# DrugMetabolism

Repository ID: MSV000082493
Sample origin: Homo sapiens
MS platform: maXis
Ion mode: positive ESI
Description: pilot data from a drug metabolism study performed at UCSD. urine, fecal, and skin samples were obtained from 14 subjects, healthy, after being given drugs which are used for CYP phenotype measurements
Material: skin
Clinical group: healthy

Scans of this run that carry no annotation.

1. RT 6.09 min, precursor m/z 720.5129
m/z (Th)	RA
75.040	82
87.038	387
99.074	274
101.090	120
108.081	452
115.070	461
117.086	939
118.091	116
137.102	398
145.083	74
157.117	151
166.125	348
175.129	999
176.132	101
195.147	159
204.152	97
233.174	551
262.196	86
291.214	257
349.259	98
367.267	86
581.462	84

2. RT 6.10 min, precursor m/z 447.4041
m/z (Th)	RA
85.095	999
86.097	126
97.098	107
99.112	261
101.091	128
113.125	494
117.086	531
127.143	514
135.097	75
141.159	360
155.176	118
175.128	96
195.127	99
197.224	631
198.221	66
255.265	473
256.278	152
313.311	435
314.313	88
371.355	75
445.231	157
447.406	773

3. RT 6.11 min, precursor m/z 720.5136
m/z (Th)	RA
87.038	477
99.076	346
101.091	296
108.081	529
115.071	361
117.085	999
118.090	107
137.102	445
157.119	305
166.125	376
175.130	958
176.132	144
195.145	239
204.153	149
233.174	776
234.176	87
262.195	257
291.215	329
349.256	98
425.309	96
581.462	85
642.512	97

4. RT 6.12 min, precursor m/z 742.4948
m/z (Th)	RA
101.092	62
115.072	65
117.085	138
157.117	61
175.129	95
185.114	52
186.121	92
215.144	114
233.172	92
244.165	104
273.184	78
291.212	51
302.209	58
389.256	69
429.367	68
447.296	124
621.415	56
647.472	62
737.505	56
739.564	66
740.521	59
742.494	999

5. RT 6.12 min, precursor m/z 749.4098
m/z (Th)	RA
81.024	81
99.074	89
115.070	99
117.086	183
157.101	69
175.131	145
186.121	205
215.143	183
233.173	78
244.164	169
273.185	135
302.203	93
389.250	101
447.291	107
505.336	81
563.374	84
621.418	112
679.456	118
737.504	82
745.513	133
745.845	77
749.409	999

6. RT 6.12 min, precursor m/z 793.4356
m/z (Th)	RA
108.080	17
117.085	20
133.080	11
172.090	11
175.131	26
193.109	12
233.183	12
237.163	18
365.133	17
610.488	11
670.194	12
673.485	21
692.505	13
693.498	28
713.515	17
742.497	15
789.528	18
789.580	35
790.569	43
791.584	12
791.633	14
793.438	999

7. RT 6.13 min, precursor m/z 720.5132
m/z (Th)	RA
87.038	322
99.075	307
101.090	141
108.080	376
115.070	277
117.086	999
118.090	96
137.103	358
157.120	118
166.124	239
173.114	61
175.130	652
195.147	154
204.154	167
224.165	63
233.173	531
251.184	64
262.193	71
291.214	178
349.259	95
367.267	87
407.297	71

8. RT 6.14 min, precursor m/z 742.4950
m/z (Th)	RA
99.074	66
101.091	52
117.086	185
166.127	58
175.129	194
186.123	79
195.146	70
214.133	60
215.140	99
233.172	102
244.165	74
272.177	62
273.185	47
447.293	59
505.335	60
621.419	60
647.473	60
648.476	76
739.586	73
740.015	61
740.521	64
742.494	999

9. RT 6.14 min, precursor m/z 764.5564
m/z (Th)	RA
87.038	232
99.074	232
108.081	483
115.070	269
117.086	999
137.103	463
146.107	168
157.119	215
166.123	448
175.130	865
176.134	138
195.145	253
204.155	366
224.163	126
233.174	923
262.195	371
291.215	328
349.258	240
367.269	155
407.298	142
425.309	207
686.536	127

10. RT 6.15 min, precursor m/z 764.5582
m/z (Th)	RA
87.039	156
99.075	209
101.090	196
108.080	538
115.072	262
117.086	978
137.102	471
146.109	169
157.119	304
166.126	403
175.130	999
176.133	209
195.145	165
204.153	393
233.174	949
262.193	443
291.217	342
291.719	152
320.237	169
349.257	164
407.302	131
425.320	150

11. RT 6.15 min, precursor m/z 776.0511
m/z (Th)	RA
99.075	492
101.092	364
115.070	465
117.085	914
157.101	327
157.121	320
175.131	739
186.121	815
214.134	301
215.142	999
233.172	325
244.162	607
273.185	797
302.207	489
331.214	439
389.249	404
447.296	586
505.338	320
563.375	668
679.458	296
692.499	647
737.506	310

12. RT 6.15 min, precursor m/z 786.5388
m/z (Th)	RA
244.167	19
302.209	22
365.134	39
366.137	31
387.238	17
389.250	16
445.227	20
471.313	14
621.423	25
623.231	14
691.505	77
692.507	25
782.571	15
783.533	51
783.601	35
783.861	47
784.069	23
784.205	33
784.562	52
784.637	15
784.878	15
786.537	999

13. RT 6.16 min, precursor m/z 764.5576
m/z (Th)	RA
87.038	179
99.075	251
101.090	275
108.081	494
115.070	292
117.086	800
137.102	410
157.119	311
159.135	135
166.124	394
175.130	999
195.145	310
204.152	532
233.173	993
234.178	157
262.195	605
291.216	539
291.719	171
320.239	153
349.257	150
367.269	131
425.309	154

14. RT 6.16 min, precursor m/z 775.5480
m/z (Th)	RA
99.074	306
115.070	365
117.086	671
157.119	303
175.130	655
186.122	999
215.142	584
233.172	398
244.164	726
273.184	851
302.206	593
331.223	498
389.250	443
447.292	801
505.337	537
563.375	561
621.419	443
622.421	268
679.459	419
691.498	292
692.503	401
737.505	303

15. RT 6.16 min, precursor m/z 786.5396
m/z (Th)	RA
117.088	12
157.117	12
186.118	12
206.136	10
244.169	10
273.189	16
302.209	11
337.106	18
365.136	39
389.250	13
447.284	15
621.412	13
691.493	25
783.534	30
783.581	23
783.676	11
783.878	12
784.067	27
784.208	13
784.559	29
785.036	16
786.539	999

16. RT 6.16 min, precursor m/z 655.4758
m/z (Th)	RA
115.065	27
117.062	14
117.087	25
166.124	19
175.127	17
206.140	21
213.834	14
233.164	18
337.103	183
338.107	221
339.108	63
401.238	29
411.340	17
424.376	17
481.349	17
509.417	46
510.426	19
652.497	17
653.454	23
653.494	46
653.526	42
655.477	999

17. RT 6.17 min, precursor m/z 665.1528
m/z (Th)	RA
87.039	230
99.076	250
101.089	117
108.080	663
117.086	999
137.105	324
157.117	298
166.126	427
175.130	842
204.150	252
233.172	669
309.224	129
325.198	256
349.254	155
365.135	270
582.467	173
661.360	193
661.456	171
662.357	244
662.536	129
663.475	326
663.547	193

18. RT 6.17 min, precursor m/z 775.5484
m/z (Th)	RA
99.074	294
115.070	258
117.086	819
157.101	341
157.118	365
175.130	576
185.116	288
186.121	999
215.142	793
233.172	443
244.165	738
273.185	828
302.206	647
302.706	240
331.226	343
389.257	464
447.294	612
505.337	611
563.375	430
621.417	419
679.459	365
737.502	280

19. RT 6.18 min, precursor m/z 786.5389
m/z (Th)	RA
117.087	10
175.131	9
186.122	10
215.142	17
233.170	8
244.159	15
273.190	10
337.105	8
365.136	11
389.250	8
447.290	10
505.339	9
563.382	8
621.427	9
691.497	15
737.490	8
782.568	8
783.575	11
783.880	8
784.058	35
784.555	55
786.538	999

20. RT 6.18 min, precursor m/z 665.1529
m/z (Th)	RA
87.038	125
99.073	95
101.091	125
108.081	363
115.070	274
117.086	999
137.103	406
166.126	185
175.131	717
195.146	127
204.152	186
233.173	340
234.175	129
291.216	217
292.221	89
365.133	350
367.264	94
407.306	119
423.362	145
661.352	92
661.463	109
663.469	202

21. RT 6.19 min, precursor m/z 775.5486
m/z (Th)	RA
99.074	332
101.090	283
115.070	308
117.085	729
157.101	244
157.118	323
175.129	570
185.112	302
186.121	999
214.135	288
215.143	782
233.173	475
244.164	813
273.185	897
302.207	676
331.227	337
389.252	356
447.293	537
505.334	493
563.378	375
621.417	415
679.461	414

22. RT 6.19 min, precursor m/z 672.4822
m/z (Th)	RA
81.025	209
87.038	250
101.090	478
108.080	819
117.086	999
137.103	684
157.096	250
157.116	346
166.124	472
175.130	733
186.122	191
195.145	457
215.148	601
233.172	385
244.162	209
253.847	206
273.183	292
291.213	194
423.367	372
425.369	310
447.293	418
621.412	323

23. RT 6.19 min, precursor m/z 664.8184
m/z (Th)	RA
87.039	86
99.075	390
101.091	163
108.081	999
115.072	180
117.086	922
118.089	106
137.102	469
157.118	237
166.124	391
175.130	878
176.133	117
233.172	622
291.216	197
325.200	85
349.253	94
365.130	153
423.362	121
541.392	122
581.463	86
661.470	146
662.480	231

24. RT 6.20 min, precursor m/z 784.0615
m/z (Th)	RA
117.086	257
157.119	322
175.132	131
186.120	242
215.146	210
233.177	122
244.164	232
291.219	119
302.209	176
302.706	130
313.203	109
365.138	297
389.256	149
447.303	165
505.337	240
563.379	159
621.415	185
679.450	167
737.506	221
780.573	108
781.628	165
784.059	999

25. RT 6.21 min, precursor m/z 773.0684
m/z (Th)	RA
99.075	363
101.090	361
117.085	692
157.100	379
157.118	426
175.129	785
185.114	316
186.122	892
215.143	898
233.173	394
244.164	845
273.185	833
302.207	758
331.226	310
389.252	721
447.293	780
505.334	837
563.376	757
621.416	699
679.459	511
737.505	304
771.516	999

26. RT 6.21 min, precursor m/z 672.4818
m/z (Th)	RA
81.025	205
87.037	218
101.090	182
108.080	999
115.069	234
117.086	629
137.102	480
157.118	397
166.124	805
175.130	761
186.123	184
195.147	382
195.803	351
215.145	574
224.167	272
233.171	467
244.166	311
302.207	249
447.291	315
448.298	211
505.332	228
563.377	180

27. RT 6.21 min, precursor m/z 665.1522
m/z (Th)	RA
87.038	189
99.073	195
101.089	187
108.081	683
115.072	308
117.086	943
137.101	258
157.118	217
166.125	253
175.130	999
176.133	112
195.146	230
233.174	562
234.176	166
291.215	158
320.734	113
365.132	129
425.314	140
607.397	130
662.472	148
663.462	215
663.555	186

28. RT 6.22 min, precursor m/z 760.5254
m/z (Th)	RA
87.037	200
99.075	259
101.090	229
108.081	513
115.071	350
117.086	801
137.102	542
157.118	317
159.134	107
166.124	403
175.129	999
195.146	239
200.120	110
204.152	587
224.168	109
233.174	981
262.195	503
291.216	468
320.236	110
349.258	180
367.269	131
483.352	121

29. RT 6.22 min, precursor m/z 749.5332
m/z (Th)	RA
87.038	848
99.074	171
101.090	165
108.080	424
115.071	388
117.086	982
137.103	371
157.118	193
160.105	171
166.125	509
175.130	999
195.145	199
204.152	299
233.173	740
273.201	181
291.215	338
349.258	167
425.311	137
447.295	146
745.516	492
745.850	516
746.178	234

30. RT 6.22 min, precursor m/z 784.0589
m/z (Th)	RA
99.074	179
117.085	237
157.118	143
175.129	154
186.123	155
215.145	260
244.164	133
302.203	178
331.219	149
365.137	164
389.251	145
447.299	144
505.336	232
563.376	285
621.412	189
679.446	178
680.461	120
691.500	208
737.508	180
776.563	115
781.592	169
784.058	999

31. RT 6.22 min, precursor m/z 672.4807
m/z (Th)	RA
81.024	410
87.037	248
99.074	396
108.081	991
109.089	240
115.070	650
117.086	925
137.103	574
157.114	312
166.124	534
175.131	772
186.120	476
195.147	721
215.146	999
224.165	259
233.174	769
244.163	330
423.366	317
447.294	275
505.337	251
563.374	336
621.416	616

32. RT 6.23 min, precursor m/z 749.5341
m/z (Th)	RA
87.039	447
99.075	332
101.089	347
108.081	603
115.071	244
117.085	951
137.102	388
157.122	241
166.123	537
175.131	999
176.133	123
195.145	229
204.150	268
233.173	823
234.176	122
262.194	165
291.217	315
407.305	110
483.348	153
745.514	443
745.850	337
746.174	217

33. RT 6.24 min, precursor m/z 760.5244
m/z (Th)	RA
87.038	321
99.074	238
101.091	165
108.081	494
115.070	309
117.086	748
137.103	377
157.118	254
159.135	98
166.124	394
175.130	999
195.146	242
200.118	156
204.151	429
233.174	684
258.162	128
262.195	389
291.218	336
309.225	99
316.207	94
349.256	133
483.351	103

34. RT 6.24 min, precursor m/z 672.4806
m/z (Th)	RA
87.039	301
101.090	347
108.080	999
115.070	338
117.087	632
137.102	461
166.125	724
175.131	817
185.114	318
186.124	386
195.145	386
195.800	266
196.135	356
206.137	268
215.148	534
233.172	364
244.159	266
273.189	378
291.207	233
447.289	244
505.330	369
621.419	325

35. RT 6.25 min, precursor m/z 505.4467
m/z (Th)	RA
85.094	686
86.097	103
97.095	113
99.110	308
101.089	246
113.128	220
117.085	881
127.144	372
135.094	90
141.161	440
155.173	179
175.131	204
197.224	855
198.230	148
233.171	141
251.187	147
255.265	974
256.268	166
313.309	999
314.310	190
371.354	80
505.447	532

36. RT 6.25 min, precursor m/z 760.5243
m/z (Th)	RA
87.038	459
99.075	322
101.090	352
108.081	620
115.070	425
117.086	980
137.103	665
157.120	330
166.125	394
175.130	999
195.147	185
200.118	262
204.152	569
229.140	200
233.173	912
258.162	184
262.193	532
291.216	429
320.236	171
349.255	166
425.309	184
483.351	168

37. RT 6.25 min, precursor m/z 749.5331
m/z (Th)	RA
87.038	899
99.073	184
101.091	285
108.080	385
115.070	401
117.086	917
157.118	407
166.126	271
175.131	999
176.133	159
195.144	244
204.153	407
233.171	915
262.196	203
291.216	466
349.254	189
367.265	307
745.169	152
745.519	651
745.846	528
746.173	239
746.512	225

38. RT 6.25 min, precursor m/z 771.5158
m/z (Th)	RA
99.074	171
115.070	83
117.086	246
157.099	91
157.117	116
175.131	298
186.121	351
215.143	205
233.173	129
244.163	204
273.185	258
302.205	128
302.707	79
331.226	110
389.250	202
447.297	253
505.336	163
563.377	149
621.420	165
679.459	134
737.497	184
771.515	999

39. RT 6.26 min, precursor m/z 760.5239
m/z (Th)	RA
81.025	133
87.037	247
99.075	275
101.090	198
108.080	649
115.071	368
117.085	956
137.103	583
157.118	376
166.125	403
175.129	999
200.118	296
204.152	466
229.139	261
233.172	827
258.159	156
262.195	379
287.183	246
291.215	367
349.260	148
417.239	157
425.311	182

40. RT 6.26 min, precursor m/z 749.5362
m/z (Th)	RA
87.037	772
99.073	160
101.091	421
108.080	361
115.070	189
117.085	769
137.102	536
157.118	289
166.124	387
173.112	149
175.130	999
195.145	259
203.128	170
224.166	102
233.173	620
262.196	154
291.217	279
291.712	103
745.519	502
745.849	419
746.181	382
747.540	117

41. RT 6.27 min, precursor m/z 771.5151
m/z (Th)	RA
81.024	60
99.076	85
117.086	217
157.099	154
157.119	97
159.135	56
175.130	231
186.119	244
215.143	181
233.172	140
244.165	88
273.187	171
331.226	80
389.249	141
447.294	111
503.321	60
505.334	143
563.373	148
621.415	108
679.458	73
737.501	106
771.515	999

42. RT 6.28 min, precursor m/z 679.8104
m/z (Th)	RA
99.075	55
117.086	57
157.103	42
175.128	49
186.125	47
206.138	41
215.145	62
247.830	69
267.178	59
337.104	476
338.109	104
365.135	999
366.140	142
380.246	95
389.251	38
409.268	50
438.287	81
438.793	48
447.301	41
467.319	40
505.338	44
677.453	40

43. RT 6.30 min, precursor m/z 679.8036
m/z (Th)	RA
81.024	54
117.087	101
157.117	53
175.129	75
233.174	51
244.166	60
247.827	63
267.176	89
273.186	63
305.873	62
337.102	436
338.105	135
365.136	999
366.138	212
367.146	53
380.245	72
389.254	50
409.268	136
438.281	49
467.306	160
525.348	44
677.485	50

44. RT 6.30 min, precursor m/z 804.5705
m/z (Th)	RA
99.075	415
101.090	367
115.070	464
117.086	999
157.117	372
175.130	870
186.121	811
214.135	353
215.143	810
233.172	502
244.162	718
273.183	693
302.206	498
331.230	476
389.252	419
447.293	550
505.334	598
563.377	490
621.419	377
679.463	352
737.502	385
800.537	316

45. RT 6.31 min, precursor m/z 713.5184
m/z (Th)	RA
108.079	37
117.085	42
175.132	36
179.097	20
224.166	17
237.896	16
255.163	19
260.174	17
278.827	19
291.715	16
309.282	16
310.280	15
325.285	18
402.215	15
447.301	18
568.486	21
665.489	15
710.511	33
711.413	21
711.507	55
711.567	85
713.518	999

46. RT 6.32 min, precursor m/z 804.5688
m/z (Th)	RA
99.075	408
101.090	325
115.071	397
117.086	999
157.099	395
157.119	330
175.129	704
185.114	286
186.121	973
206.138	287
215.143	566
233.172	447
244.164	921
273.185	786
302.206	432
389.254	424
447.295	611
505.335	496
563.380	436
621.419	414
679.460	336
737.505	284

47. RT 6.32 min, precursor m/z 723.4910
m/z (Th)	RA
101.091	49
108.081	144
115.070	65
117.085	231
137.103	57
157.119	52
166.127	47
175.130	160
233.172	118
291.215	49
439.203	72
495.265	173
496.269	66
551.327	269
552.333	81
607.390	320
608.395	152
663.453	999
664.457	357
665.452	64
685.433	205
686.436	52

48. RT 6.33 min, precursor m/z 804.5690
m/z (Th)	RA
99.075	441
101.090	379
115.070	420
117.086	776
157.100	333
157.119	361
175.129	670
186.122	999
215.143	876
233.172	400
244.164	994
273.186	747
302.206	515
331.227	603
389.255	389
447.294	537
505.334	396
563.376	436
621.420	389
679.461	387
737.500	320
801.038	331

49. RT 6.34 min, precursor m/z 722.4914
m/z (Th)	RA
87.038	38
99.074	59
108.081	62
115.070	53
117.086	178
137.105	43
157.119	36
166.126	67
175.130	134
233.171	86
383.137	41
439.201	85
495.265	213
496.267	52
551.328	283
552.332	85
607.391	377
608.396	170
663.454	999
664.459	451
665.457	108
685.434	94

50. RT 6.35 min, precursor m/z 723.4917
m/z (Th)	RA
99.074	40
108.080	72
117.086	160
137.102	38
175.128	96
233.171	48
291.212	41
383.141	58
439.202	98
495.267	206
496.273	64
551.330	287
552.334	110
607.391	445
608.393	120
609.401	49
663.454	999
664.456	431
665.462	117
685.433	134
686.447	66

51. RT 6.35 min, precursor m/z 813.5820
m/z (Th)	RA
115.071	387
117.085	417
175.132	615
186.123	372
206.137	349
215.140	343
233.175	296
273.184	585
302.204	343
331.231	293
389.247	364
445.272	305
447.290	615
503.317	420
505.334	319
563.378	535
621.423	577
622.427	334
679.466	358
737.504	337
812.071	532
813.586	999

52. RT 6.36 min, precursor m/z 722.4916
m/z (Th)	RA
99.075	63
108.080	57
115.069	48
117.086	221
137.103	68
166.125	49
175.130	188
195.146	43
204.153	33
233.174	117
291.216	40
439.206	75
495.267	142
496.268	49
551.328	179
552.332	82
607.390	291
608.397	118
663.454	999
664.459	479
665.461	74
685.435	110

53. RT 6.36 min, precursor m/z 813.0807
m/z (Th)	RA
81.025	146
99.075	173
101.091	209
117.085	150
157.119	148
175.129	239
186.119	277
206.137	219
215.143	238
233.173	188
244.165	294
273.187	331
389.250	179
447.290	305
505.335	260
563.377	320
621.423	252
622.423	134
679.456	267
737.505	146
805.571	149
813.081	999

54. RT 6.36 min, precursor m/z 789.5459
m/z (Th)	RA
87.037	256
99.076	268
101.090	202
108.081	684
115.070	302
117.086	752
137.103	532
157.119	340
159.134	135
166.124	389
175.130	999
195.145	134
204.151	420
233.172	893
234.177	100
262.195	463
291.215	411
320.236	147
349.261	139
367.271	115
407.299	97
425.310	195

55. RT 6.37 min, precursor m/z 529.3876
m/z (Th)	RA
87.038	189
99.076	164
101.090	147
108.080	642
115.069	189
117.086	999
118.087	80
137.102	457
157.117	74
166.124	213
175.129	403
176.118	77
215.160	134
233.174	213
234.174	98
291.208	79
299.262	75
309.224	95
367.275	132
425.314	147
526.411	81
527.429	211

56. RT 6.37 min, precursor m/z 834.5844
m/z (Th)	RA
99.076	557
115.071	366
117.085	727
175.130	815
186.121	759
215.144	770
233.174	457
244.164	999
273.185	825
302.205	484
302.711	270
331.228	482
331.731	253
360.249	313
389.256	476
447.290	596
505.337	409
563.373	341
621.416	418
679.458	317
737.500	260
804.572	343

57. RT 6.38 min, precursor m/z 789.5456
m/z (Th)	RA
87.038	202
99.074	214
101.091	157
108.080	520
115.070	316
117.086	564
137.102	370
157.119	280
159.135	96
166.125	330
175.130	999
195.149	180
204.150	392
215.163	126
233.172	822
262.193	356
291.215	441
309.226	98
320.235	143
349.258	131
367.269	134
425.309	132

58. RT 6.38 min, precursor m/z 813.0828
m/z (Th)	RA
101.091	182
117.085	283
157.118	206
175.129	214
186.121	372
215.149	152
233.173	235
244.164	175
273.184	360
291.215	146
302.203	177
360.246	173
389.248	170
447.293	305
503.318	144
505.333	324
563.378	237
621.417	219
679.469	214
737.502	173
795.544	213
813.078	999

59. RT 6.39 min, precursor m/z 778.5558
m/z (Th)	RA
87.038	421
99.076	278
101.089	140
108.080	266
115.071	361
117.086	999
137.101	376
157.120	124
166.123	422
175.129	987
176.130	145
195.147	90
203.128	130
204.151	309
233.171	814
262.195	247
291.214	226
292.218	112
337.107	127
349.266	109
407.303	87
774.571	143

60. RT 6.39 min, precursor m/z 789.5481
m/z (Th)	RA
87.037	259
99.075	359
101.090	162
108.080	481
115.070	381
117.086	694
137.102	585
157.119	298
166.124	287
175.130	999
195.146	147
200.120	137
204.152	485
233.172	934
262.194	380
291.216	403
309.226	112
320.236	155
349.257	208
367.268	131
425.310	118
483.349	129

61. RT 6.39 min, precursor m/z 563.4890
m/z (Th)	RA
85.095	165
97.097	150
99.115	158
101.090	113
111.111	107
113.128	319
117.085	879
127.145	231
137.102	107
141.160	190
155.175	141
195.204	90
197.222	355
243.211	92
255.264	999
256.268	141
310.232	116
313.309	411
545.502	105
561.408	449
561.481	193
563.492	366

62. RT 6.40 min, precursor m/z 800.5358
m/z (Th)	RA
99.073	200
101.090	170
117.086	516
157.119	239
175.130	442
186.121	542
215.144	442
233.173	250
244.164	456
273.185	428
291.216	149
302.207	310
331.226	215
389.255	284
447.291	413
505.334	333
563.375	296
621.418	436
679.459	268
737.502	273
795.542	161
800.537	999

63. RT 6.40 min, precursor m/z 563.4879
m/z (Th)	RA
85.095	523
99.074	88
99.112	274
101.089	226
113.127	260
115.070	97
117.086	499
127.144	160
141.159	216
155.176	194
175.129	253
197.223	431
198.224	118
233.176	85
255.268	856
256.270	266
309.233	85
313.309	999
314.320	187
371.348	156
561.412	219
563.487	368
